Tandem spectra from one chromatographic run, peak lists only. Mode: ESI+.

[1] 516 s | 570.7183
{"peaks": [[80.948,9],[81.030,15],[117.092,34],[147.018,7],[157.099,7],[175.130,14],[184.887,9],[186.122,12],[203.105,7],[215.141,9],[244.164,7],[273.182,6],[282.284,6],[291.218,11],[300.289,14],[340.229,6],[389.916,7],[435.245,6],[471.974,8],[526.776,9],[568.547,12],[568.576,24],[569.069,7],[569.118,6],[570.722,100]]}

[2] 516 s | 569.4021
{"peaks": [[87.043,46],[115.075,46],[117.091,85],[118.093,46],[135.100,49],[157.129,52],[158.975,55],[182.898,49],[186.120,61],[186.877,42],[200.788,46],[215.145,43],[216.927,45],[217.094,65],[226.952,67],[235.205,61],[267.173,100],[282.272,45],[302.209,52],[362.931,43],[371.240,43],[403.009,45],[418.793,43],[492.475,49],[527.004,56],[529.180,59],[537.436,70],[549.537,49],[554.370,61]]}

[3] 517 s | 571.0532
{"peaks": [[81.031,9],[117.091,3],[145.088,3],[157.105,3],[175.130,4],[179.070,4],[186.125,8],[233.185,4],[250.185,4],[267.153,4],[267.177,7],[286.839,3],[295.924,3],[300.288,4],[325.225,4],[344.798,3],[389.900,4],[414.789,5],[467.309,4],[567.586,3],[568.559,11],[569.247,4],[571.056,100]]}

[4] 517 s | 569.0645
{"peaks": [[103.074,37],[117.092,61],[157.114,37],[175.130,80],[184.893,73],[186.126,100],[215.140,75],[226.966,46],[228.828,45],[233.034,38],[233.177,38],[264.181,35],[283.286,37],[286.862,38],[295.248,32],[299.289,45],[310.317,33],[358.980,35],[369.253,37],[371.244,34],[380.243,45],[424.168,35],[445.270,35],[502.389,32],[516.350,36],[535.317,32],[563.366,36],[566.567,64],[566.616,49],[567.322,64]]}

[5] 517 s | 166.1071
{"peaks": [[83.057,3],[84.046,6],[85.040,2],[98.035,2],[105.046,2],[107.060,3],[109.079,3],[110.058,1],[122.068,2],[123.080,2],[123.093,2],[124.063,2],[124.086,100],[125.084,8],[126.093,5],[148.086,5],[148.940,1],[149.063,1],[149.082,2],[152.050,2]]}

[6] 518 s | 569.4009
{"peaks": [[81.031,67],[117.091,100],[175.137,45],[186.124,52],[187.119,17],[215.144,45],[226.954,21],[244.167,28],[267.174,17],[273.187,17],[274.205,29],[279.831,26],[284.812,21],[286.856,22],[291.193,17],[300.294,23],[301.287,33],[313.709,19],[380.255,20],[389.282,26],[516.866,17],[566.571,23]]}

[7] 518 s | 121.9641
{"peaks": [[119.002,34],[121.967,100]]}

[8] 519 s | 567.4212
{"peaks": [[81.030,87],[117.094,64],[118.095,47],[157.103,78],[175.132,51],[184.891,29],[186.125,56],[195.971,36],[204.150,28],[215.149,100],[233.180,48],[244.170,54],[267.182,29],[273.189,54],[282.281,52],[300.291,53],[305.881,27],[309.234,30],[310.309,53],[313.196,26],[362.919,50],[371.241,34],[387.241,37],[429.271,32],[429.869,28],[487.835,32],[488.928,32],[565.557,72]]}

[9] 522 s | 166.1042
{"peaks": [[83.059,2],[84.044,13],[84.076,4],[84.958,4],[94.064,2],[107.063,9],[121.964,2],[123.088,4],[124.056,2],[124.087,100],[125.073,8],[125.087,8],[126.085,2],[148.089,8]]}

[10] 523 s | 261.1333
{"peaks": [[90.978,12],[104.007,7],[126.028,11],[153.006,6],[166.029,10],[175.126,5],[193.007,4],[195.966,6],[200.090,8],[215.052,7],[221.182,6],[261.132,100]]}

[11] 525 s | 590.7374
{"peaks": [[81.032,14],[106.965,12],[117.092,13],[147.120,10],[152.006,9],[173.831,8],[175.135,8],[184.888,33],[186.128,27],[193.985,9],[223.060,8],[230.142,13],[273.196,13],[291.218,13],[302.209,16],[310.305,9],[311.311,8],[354.902,9],[355.234,8],[368.959,11],[386.851,11],[420.897,10],[517.534,8],[520.870,9],[563.201,8],[567.816,9],[571.200,10],[573.926,9],[585.467,8],[587.551,100],[588.344,8],[588.395,21],[588.557,38],[590.732,50]]}

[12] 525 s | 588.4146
{"peaks": [[81.034,71],[117.091,62],[137.092,56],[139.073,37],[175.136,74],[184.892,100],[186.123,47],[247.825,41],[255.161,41],[273.695,50],[281.132,35],[298.242,65],[313.205,74],[327.333,47],[331.242,56],[352.896,76],[368.950,38],[440.742,66],[447.298,72],[487.279,34],[505.336,35],[506.338,32],[532.864,44],[554.868,53],[567.866,32],[568.866,52],[585.301,78],[585.383,46],[585.515,62],[585.867,44]]}

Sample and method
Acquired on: impact
Run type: blank
Method: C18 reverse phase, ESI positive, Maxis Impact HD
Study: Malawi Legume Study
MassIVE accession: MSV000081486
